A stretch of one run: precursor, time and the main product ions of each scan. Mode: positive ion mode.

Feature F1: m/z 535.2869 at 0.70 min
m/z:
98.0589 138.0542 181.0982 209.0913 213.1234 247.1071 265.9865 267.9109 297.0345 306.1383 310.1477 310.1767 311.1852 323.1717 383.4574 390.1780 397.9745 405.1891 408.1055 419.4179 427.0268 436.5241 437.9963 451.9270 495.1286 517.2845 518.2844 535.2885
RelativeIntensity:
9 10 14 22 77 8 8 15 10 8 8 100 22 8 8 10 9 10 12 10 8 8 8 9 8 20 14 72

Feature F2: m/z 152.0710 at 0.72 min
m/z:
82.9742 95.0486 104.0200 110.0618 127.9956 128.0262 131.9948 137.0299 146.0327 146.9946 152.0724
RelativeIntensity:
3 4 3 21 4 13 4 4 4 3 100

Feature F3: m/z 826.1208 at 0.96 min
m/z:
188.0724 189.0770 205.0985 206.0987 227.0838 393.9641 540.0039 540.9974 622.0280 623.0373 644.0143
RelativeIntensity:
25 4 36 3 4 3 6 3 100 13 6

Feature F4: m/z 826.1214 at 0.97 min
m/z:
146.0617 188.0719 189.0721 205.0990 206.0991 246.9254 267.9414 334.9424 520.9815 540.0035 558.0126 622.0278 622.9763 623.0463 644.0089
RelativeIntensity:
10 16 3 30 6 3 3 4 4 5 5 100 3 5 4

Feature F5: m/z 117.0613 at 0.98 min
m/z:
91.0542 95.0218 115.0542 117.0584
RelativeIntensity:
18 26 14 100

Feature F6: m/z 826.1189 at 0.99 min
m/z:
188.0715 205.0981 206.1012 351.9547 540.0151 558.0302 621.6700 621.9241 622.0293 623.0288 644.0047 662.9819
RelativeIntensity:
19 20 5 4 10 3 4 3 100 10 4 3

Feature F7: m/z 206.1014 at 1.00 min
m/z:
118.0652 132.0810 143.0730 144.0803 146.0603 159.0924 170.0609 188.0708 189.0739
RelativeIntensity:
11 5 4 11 39 10 6 100 12

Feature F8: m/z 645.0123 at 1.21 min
m/z:
115.0433 136.0613 157.0857 169.1340 324.3437 340.7878 349.8858 361.0388 391.0540 406.9412 412.9192 420.1482 427.9091 441.4854 447.3035 496.5568 497.5110 513.0007 536.9635 538.1478 541.0775 546.0280 555.3448 563.7022 572.9165 581.1536 582.5576 645.0173
RelativeIntensity:
46 27 30 25 27 24 28 35 28 39 43 39 34 35 30 43 37 27 35 29 31 33 34 27 39 30 34 100

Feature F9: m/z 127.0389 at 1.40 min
m/z:
81.0378 84.0456 84.9601 85.0494 102.9701 108.0439 120.9805 127.0414
RelativeIntensity:
7 5 40 5 7 7 19 100

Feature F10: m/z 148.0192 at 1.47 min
m/z:
104.0123 122.0146 129.9517 130.0149 130.0843 142.0288
RelativeIntensity:
85 49 46 100 41 69

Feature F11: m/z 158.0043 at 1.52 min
m/z:
97.0075 97.0302 97.0629 99.0368 106.9931 107.9916 114.9675 116.0683 125.0037 128.9500 130.0107 131.9766 133.9788 134.0114 135.9409 145.9707 146.9615 147.0368 153.0305 153.9586 158.0037
RelativeIntensity:
8 9 9 6 56 7 9 8 100 9 15 12 7 11 7 10 14 14 5 6 22

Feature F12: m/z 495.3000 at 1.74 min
m/z:
112.1140 127.0896 129.1421 214.1975 232.9966 239.1134 268.0764 279.2137 291.0091 292.8669 316.0110 323.9580 335.1901 335.8739 345.0826 355.4044 391.4660 403.1439 419.9353 422.0307 430.7774 437.4143 437.7011 439.4428 459.1135 493.2815 493.4298 495.3002
RelativeIntensity:
8 9 10 11 9 8 10 13 9 10 11 9 9 9 11 12 9 8 9 10 9 11 11 12 10 10 11 100

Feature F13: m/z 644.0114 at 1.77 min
m/z:
178.0417 257.9533 265.8911 281.0262 290.9103 316.2608 358.9202 367.8006 369.9071 380.3517 392.0821 392.7088 407.6718 414.9393 423.7333 432.9183 437.9716 450.1092 466.9188 476.9763 495.0023 500.8273 502.0253 520.0378 550.0630 557.9589 591.8930 644.0084
RelativeIntensity:
5 6 5 7 5 12 7 7 7 8 6 6 6 9 8 7 7 6 9 6 6 6 10 7 5 6 6 100

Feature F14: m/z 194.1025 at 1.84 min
m/z:
113.1456 135.0450 135.0906 160.0903 161.0637 164.1101 164.9548 171.0364 172.9739 178.1032 188.9813 189.0437
RelativeIntensity:
31 100 44 45 40 55 31 68 26 50 37 45

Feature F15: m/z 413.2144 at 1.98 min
m/z:
123.0351 140.0767 149.0577 175.1212 185.0583 187.1104 195.0795 197.0583 202.0596 212.0587 212.1027 219.1609 230.0799 272.1815 298.6802 299.1732 315.3710 321.1956 330.6768 331.2134 338.6668 341.9350 347.9536 355.7050 355.8378 361.0149 387.1812 388.8824
RelativeIntensity:
8 14 8 13 18 12 10 9 8 9 13 8 16 9 100 19 13 10 9 12 9 10 9 9 8 9 23 9

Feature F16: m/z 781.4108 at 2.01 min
m/z:
80.9489 141.1004 169.0892 187.1046 189.1151 298.1351 318.1216 335.7629 355.2059 367.1893 397.1904 432.0278 444.9731 476.3629 542.7174 554.2897 567.9273 571.1333 601.9405 611.0886 614.1694 637.0317 663.2194 665.8679 702.6935 762.8589 764.1472 781.4088
RelativeIntensity:
8 8 10 35 10 9 11 11 18 14 11 11 9 8 13 11 11 9 8 8 9 8 8 13 12 10 13 100

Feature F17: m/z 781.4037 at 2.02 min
m/z:
187.1153 199.1074 206.1341 225.1249 288.1657 292.1091 297.1625 339.8950 355.1996 356.1915 367.1974 411.9391 454.6920 470.2058 481.7031 535.2949 536.2786 542.4447 553.3033 557.4818 577.9560 595.3045 622.0262 634.9801 636.3783 641.3508 703.7696 738.8250
RelativeIntensity:
74 100 28 25 30 37 26 23 60 54 49 24 25 24 26 27 26 29 41 31 30 49 41 28 24 35 35 24

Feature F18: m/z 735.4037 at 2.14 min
m/z:
141.1050 144.1726 159.0730 169.0974 195.1148 238.1605 252.1362 266.1474 274.1345 294.1826 297.1681 313.3310 337.2391 359.0670 365.2200 371.1948 372.1752 372.2029 453.9544 573.1616 588.1808 588.9788 602.9796 616.3483 636.1982 658.2692 665.3682 735.4053
RelativeIntensity:
14 11 8 14 24 9 7 25 17 11 8 7 17 7 25 100 8 8 8 9 8 8 8 8 8 11 9 82

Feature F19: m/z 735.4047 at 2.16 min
m/z:
142.1061 169.0932 169.1362 170.0977 171.0950 171.1110 195.1045 199.1106 256.1260 266.1533 274.1292 275.1416 294.1903 337.2267 365.2187 366.2297 371.1917 372.2042 459.5549 528.6193 570.4597 574.8365 586.2753 620.2271 660.6394 664.3643 678.5508 735.3957
RelativeIntensity:
7 17 11 12 7 7 15 10 9 18 12 12 7 17 15 13 100 15 10 6 7 6 9 6 7 9 7 81

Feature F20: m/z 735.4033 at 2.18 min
m/z:
137.9695 167.1126 169.0997 211.1469 266.1436 274.1421 294.1801 337.2127 338.3334 341.0739 365.2242 371.1488 371.1934 372.1943 432.3521 438.7106 444.4461 463.2837 495.2197 538.3802 549.8812 577.3546 577.5522 583.7740 584.3762 664.3541 711.8619 735.4040
RelativeIntensity:
4 6 17 6 8 13 10 6 6 5 10 9 54 17 6 7 5 6 4 5 4 4 4 4 4 8 4 100

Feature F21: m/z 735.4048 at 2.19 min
m/z:
126.0572 141.0840 141.1022 169.0957 195.1118 219.0120 266.1499 274.1403 294.1790 337.1133 337.2239 365.2115 371.1933 371.2335 372.1975 373.2053 385.2057 392.7794 478.3929 485.1048 521.3173 541.8446 575.0073 619.6596 621.8900 664.3800 686.1011 735.4075
RelativeIntensity:
6 3 6 8 11 3 10 9 3 4 5 4 67 4 15 6 3 4 3 4 3 4 3 4 3 6 3 100

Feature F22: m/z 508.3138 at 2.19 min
m/z:
146.0641 155.0362 169.1328 181.0960 195.1161 197.1239 207.1116 215.1408 230.0110 230.9885 252.1651 296.1648 312.1909 313.1932 343.6817 364.8958 390.8876 402.3682 407.0339 409.2375 428.9041 443.1211 445.1983 466.1527 468.1009 505.1636 506.2946 508.3123
RelativeIntensity:
11 10 17 10 13 10 10 49 9 11 8 10 59 11 10 10 9 14 13 20 10 10 10 8 13 9 13 100

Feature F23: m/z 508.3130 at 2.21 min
m/z:
98.0581 127.0583 138.0588 169.1355 170.1321 175.0310 186.0176 197.1213 198.1253 199.1373 223.0482 236.0394 272.9742 294.1832 312.1885 344.1950 368.0996 407.0222 409.2419 416.8897 417.1617 434.0558 440.6691 444.9489 452.4518 473.5153 490.8773 508.3199
RelativeIntensity:
13 8 13 16 9 10 10 15 8 8 11 9 9 10 38 13 9 10 12 9 9 8 12 9 10 10 9 100

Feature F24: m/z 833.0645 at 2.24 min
m/z:
293.0135 294.0155 295.0127 311.0237 563.0399 564.0403
RelativeIntensity:
100 19 12 8 15 6

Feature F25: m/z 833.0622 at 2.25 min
m/z:
271.0311 292.2799 292.9769 293.0146 294.0150 295.0101 311.0312 520.6450 563.0367 563.0920 564.0423 565.0375 747.1807 829.0349
RelativeIntensity:
6 3 6 100 14 12 6 4 10 3 5 6 3 4

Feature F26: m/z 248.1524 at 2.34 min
m/z:
84.0825 107.0531 112.1111 113.1157 115.1104 119.0485 120.0561 129.1082 129.1443 141.0724 145.0009 155.1194 156.1195 170.1097 181.0977 197.0991 203.2227 207.0806 210.0707 211.0763 212.1734 216.9576 223.0476 225.0921 226.0912 227.0923 229.2031 248.1522
RelativeIntensity:
9 8 11 5 5 14 12 5 12 5 5 79 8 5 6 10 5 7 5 5 8 5 5 100 13 7 38 64

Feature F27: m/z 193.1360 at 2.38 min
m/z:
116.9859 120.0814 132.1043 135.0412 135.0974 140.9830 142.9774 143.9538 148.0218 149.1303 150.0938 155.0227 155.9687 164.1060 165.1032 167.0100 168.0081 168.0285 173.0286 174.0628 176.1059 181.0817 189.0405 193.1328
RelativeIntensity:
3 4 4 3 3 2 5 3 2 3 4 3 3 26 6 4 5 4 4 7 5 3 3 100

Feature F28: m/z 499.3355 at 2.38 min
m/z:
84.0857 86.0981 115.0845 115.8585 128.0475 136.0763 141.1037 155.1153 206.1152 214.1028 226.0945 226.9930 250.0653 273.1430 340.0795 347.0968 361.0228 374.1596 376.1801 450.9062 452.2845 453.1920 463.1835 467.2756 468.2701 479.2717 496.3013 497.2963
RelativeIntensity:
6 6 5 7 5 6 6 7 14 6 24 6 6 7 5 6 5 7 6 5 6 8 6 13 8 15 100 35

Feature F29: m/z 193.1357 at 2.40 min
m/z:
133.0700 134.0795 135.0468 136.0923 136.1149 149.0071 150.0895 152.9517 155.9734 164.1058 165.1078 177.1082 187.0242 193.1335
RelativeIntensity:
4 4 6 3 5 4 20 3 4 31 8 3 3 100

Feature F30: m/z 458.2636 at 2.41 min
m/z:
81.0694 126.0546 127.0879 136.0839 151.0833 196.0963 204.0888 204.1900 206.1250 213.1331 222.1110 229.9253 251.8036 255.0670 277.1872 278.0128 281.0393 292.2060 310.2129 359.2382 399.0894 410.2236 439.1891 441.2031 453.3720 454.0468 456.2634 458.2695
RelativeIntensity:
6 6 7 8 6 6 8 6 15 7 27 7 10 6 12 7 13 8 9 6 7 6 12 7 7 7 7 100

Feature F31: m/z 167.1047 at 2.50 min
m/z:
84.9594 97.9964 102.9700 107.0487 111.0446 120.0792 125.0656 125.9911 138.9910 143.9970 146.9983 149.0701 150.9922 151.0117 153.0508 156.0070 162.0116 167.1039
RelativeIntensity:
59 5 24 6 6 7 4 11 4 27 3 4 3 4 5 3 10 100

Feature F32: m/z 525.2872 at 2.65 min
m/z:
91.0422 118.0770 138.0353 170.8573 176.0363 186.1488 195.1092 196.0914 211.1418 212.1509 215.1375 279.0802 295.0218 312.1895 313.1990 325.1589 362.9221 391.8497 395.0467 409.2480 423.1014 434.3387 441.1875 478.0806 498.4668 522.3331 523.3262 525.2877
RelativeIntensity:
3 3 4 4 3 5 4 3 7 4 7 5 4 20 4 4 4 4 4 14 5 4 3 5 5 14 16 100

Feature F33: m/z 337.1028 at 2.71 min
m/z:
117.9989 133.1030 142.9787 143.1212 155.0066 162.0452 172.9618 177.0279 178.0309 187.0561 189.9343 197.9727 202.0325 207.9592 221.0510 234.9852 235.0594 240.1164 250.0009 257.0456 276.8881 279.1698 282.8267 285.0575 285.0893 288.1305 315.1098 323.0085
RelativeIntensity:
57 80 57 60 66 69 57 63 100 80 91 54 54 83 57 60 57 74 71 69 74 69 74 74 66 66 69 57

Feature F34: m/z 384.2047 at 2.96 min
m/z:
96.0600 143.0552 157.1059 159.0984 171.9850 173.0549 184.0905 186.8911 187.0992 201.1150 220.1343 228.0849 239.0365 260.1288 261.1368 263.1191 296.9071 312.8356 331.2201 332.2271 337.0819 339.9728 354.1059 368.0459 371.0481 378.7009 382.1846 384.2064
RelativeIntensity:
9 10 8 11 16 8 21 9 15 19 22 9 11 100 43 13 12 8 9 10 8 9 8 9 10 9 11 95

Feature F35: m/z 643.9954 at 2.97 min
m/z:
134.0222 174.0508 205.0116 213.1220 264.1217 277.9739 278.9181 283.1103 301.0220 310.0350 317.1047 321.9563 336.9070 348.9716 376.9891 390.7762 428.9465 440.0933 471.3425 499.0400 512.3246 528.8331 568.6994 571.7219 593.2836 610.2845 641.8158 642.1943
RelativeIntensity:
58 50 52 50 85 52 69 67 62 81 52 58 48 62 56 52 52 50 58 65 100 77 71 48 52 62 48 50

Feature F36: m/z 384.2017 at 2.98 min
m/z:
111.1161 120.0789 155.0099 157.0222 180.1040 188.1089 203.1014 213.1289 217.0998 220.1337 237.1532 244.9513 246.0389 260.1274 261.1346 262.1339 265.0254 265.1562 269.0550 270.9527 281.0683 321.1380 323.2155 325.0951 333.2075 341.0255 382.1922 384.1990
RelativeIntensity:
10 8 11 9 8 10 7 9 23 17 9 9 9 100 64 9 9 7 10 8 9 8 8 12 9 8 10 61

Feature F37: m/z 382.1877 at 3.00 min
m/z:
142.0159 150.9025 188.9539 190.0082 201.0918 201.1169 215.8949 217.1008 223.9632 237.0378 244.0876 249.1489 251.1834 255.0284 259.1186 260.1263 260.2372 261.1299 288.9351 300.9976 301.0645 303.0908 303.1917 325.9458 332.9980 358.9992 367.1342 382.1904
RelativeIntensity:
5 5 6 6 8 22 6 6 7 8 6 5 6 6 9 100 7 15 5 5 6 7 6 7 6 5 8 21

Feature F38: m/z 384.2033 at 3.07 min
m/z:
156.0770 157.0694 184.0897 185.0859 196.1024 199.1352 200.1179 201.1107 205.1241 210.0431 216.0900 232.9294 241.9360 244.1096 256.9374 259.1155 260.0920 260.1267 261.1453 263.1432 270.1407 278.0407 323.9262 343.0131 357.0175 371.0060 382.1873 384.2037
RelativeIntensity:
4 3 5 5 3 4 3 12 4 4 7 3 4 3 4 11 8 100 6 5 4 4 4 4 4 4 4 38

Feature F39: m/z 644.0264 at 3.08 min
m/z:
166.9770 224.0577 247.0859 281.2329 287.1448 302.0933 347.8195 358.8260 359.1864 372.9492 386.7405 432.8348 438.0749 439.4810 465.5421 468.0528 476.1765 487.7649 510.9357 536.4821 574.0381 581.4537 582.2425 583.6301 620.8408 634.3016 636.7148 642.3445
RelativeIntensity:
54 60 65 67 50 54 52 52 67 73 58 77 58 54 63 71 54 79 90 77 77 54 67 71 67 56 85 100

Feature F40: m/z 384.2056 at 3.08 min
m/z:
112.0548 121.0844 157.0751 170.0744 171.0916 173.1042 181.0336 181.1213 184.0873 186.0930 200.1201 201.1153 214.1114 215.1293 218.0843 259.1191 260.1252 261.1241 270.8773 277.0569 304.1435 336.9565 338.1784 382.3100 384.2053
RelativeIntensity:
3 4 5 4 8 3 4 4 4 3 4 16 3 4 3 10 100 6 4 4 3 6 3 5 47

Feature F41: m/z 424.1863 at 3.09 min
m/z:
122.0584 124.0748 159.0074 180.1040 181.1070 201.0533 202.0163 212.9454 213.1183 219.9893 233.9219 236.9004 237.1268 291.0443 299.0990 300.9256 301.0693 301.1559 303.1689 304.1736 322.9345 362.9410 381.2022 392.0207 400.0822 400.9852 422.1797 422.2182
RelativeIntensity:
13 22 8 100 20 10 11 11 7 8 7 14 9 9 8 8 11 9 77 66 8 10 7 9 7 13 8 8

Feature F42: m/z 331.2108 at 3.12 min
m/z:
81.0698 84.0778 85.0989 139.0827 140.0319 149.0664 152.0877 165.9879 180.0790 184.0967 219.0516 221.0333 226.0388 228.1652 251.9049 252.8683 256.9106 268.8354 271.1560 274.0474 290.8939 306.9296 308.1486 323.6523 324.7083 329.1559 329.1878 331.2087
RelativeIntensity:
6 7 7 6 8 16 10 7 7 8 7 6 7 11 6 7 7 7 10 7 7 6 9 9 7 9 11 100

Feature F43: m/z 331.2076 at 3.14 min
m/z:
146.9989 149.0598 157.0226 164.9279 167.1030 198.0220 211.0507 212.0880 222.8954 236.0914 246.8515 246.9964 247.0659 249.0366 270.9814 277.0975 291.0795 295.0113 296.0531 296.9060 303.0759 303.9402 303.9802 310.8717 313.2249 324.1450 329.1930 331.2105
RelativeIntensity:
4 11 2 2 2 2 2 2 2 2 2 2 2 2 3 3 2 2 2 3 2 2 3 2 3 2 14 100

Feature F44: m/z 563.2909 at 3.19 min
m/z:
97.0201 110.0641 121.0687 127.0266 147.0789 147.1162 161.1293 259.0779 279.0400 356.6726 364.1734 455.1043 457.2097 457.7097 488.3708 490.3480 499.9221 505.1876 518.2451 525.8935 526.7565 527.2524 527.7760 535.7648 536.2630 536.7423 556.7517 561.2452
RelativeIntensity:
9 6 8 9 8 7 25 8 7 7 7 7 32 11 7 7 8 11 7 7 29 18 10 100 22 9 20 9

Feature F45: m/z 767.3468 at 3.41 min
m/z:
120.9885 146.0628 219.1241 237.9548 344.8113 359.1605 378.0433 391.0854 406.3285 431.2171 457.4158 490.3111 515.2712 519.1954 520.1976 525.5087 551.2881 563.5246 586.7513 601.1868 617.8665 619.1874 658.9007 673.1204 678.6717 724.8719 765.3359 767.3560
RelativeIntensity:
7 10 10 9 8 9 14 9 12 8 8 9 7 100 17 10 11 10 10 10 10 7 8 11 7 10 25 67

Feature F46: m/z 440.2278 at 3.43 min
m/z:
82.0247 85.0248 172.0643 180.0477 180.0960 199.1183 220.0565 222.0908 224.9364 237.0750 241.1987 246.0175 277.9649 283.9791 296.8418 342.2656 358.0485 360.2749 361.0326 361.1054 361.2823 362.1017 367.0861 373.1817 380.3539 388.4651 393.9672 403.9672
RelativeIntensity:
16 9 10 8 9 8 8 10 8 8 11 8 9 11 10 19 10 100 12 8 8 8 10 10 8 8 9 8

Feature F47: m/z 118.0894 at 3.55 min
m/z:
96.8600 118.0858
RelativeIntensity:
10 100

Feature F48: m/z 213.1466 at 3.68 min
m/z:
84.9626 93.0713 118.9449 131.9340 141.0887 143.9953 144.9040 145.0000 146.0287 149.9342 151.1151 178.0859 185.9621 188.0892 192.0947 194.1769 200.1055 205.0558 213.1476
RelativeIntensity:
17 9 10 18 8 6 6 5 9 7 9 10 7 9 8 10 8 7 100

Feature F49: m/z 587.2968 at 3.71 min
m/z:
211.1258 343.1671 344.1700 464.2166 465.2228 587.2955
RelativeIntensity:
3 100 24 4 4 4

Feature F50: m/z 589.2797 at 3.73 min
m/z:
211.1261 343.1654 344.1712 466.2344 467.2350
RelativeIntensity:
5 100 21 4 4

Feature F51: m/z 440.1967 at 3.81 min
m/z:
95.0853 107.9958 110.9744 116.0054 117.0335 127.0768 145.0299 146.0304 177.0545 178.0634 179.0658 195.0744 207.0627 209.1035 231.0892 231.9962 288.0788 291.0777 299.1302 323.0979 345.2115 347.0699 387.0682 404.2565 405.9508 423.0679 424.0145 424.1460
RelativeIntensity:
10 8 9 9 10 8 25 8 100 12 8 11 8 8 10 8 8 9 8 20 10 8 12 8 10 8 8 10

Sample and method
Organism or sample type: Homo sapiens
Instrument: impact
Time: day 12
Extract: ethanol-water (9:1)
Clinical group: healthy
Material: feces
Method: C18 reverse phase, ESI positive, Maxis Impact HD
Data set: Malawi Legume Study
Repository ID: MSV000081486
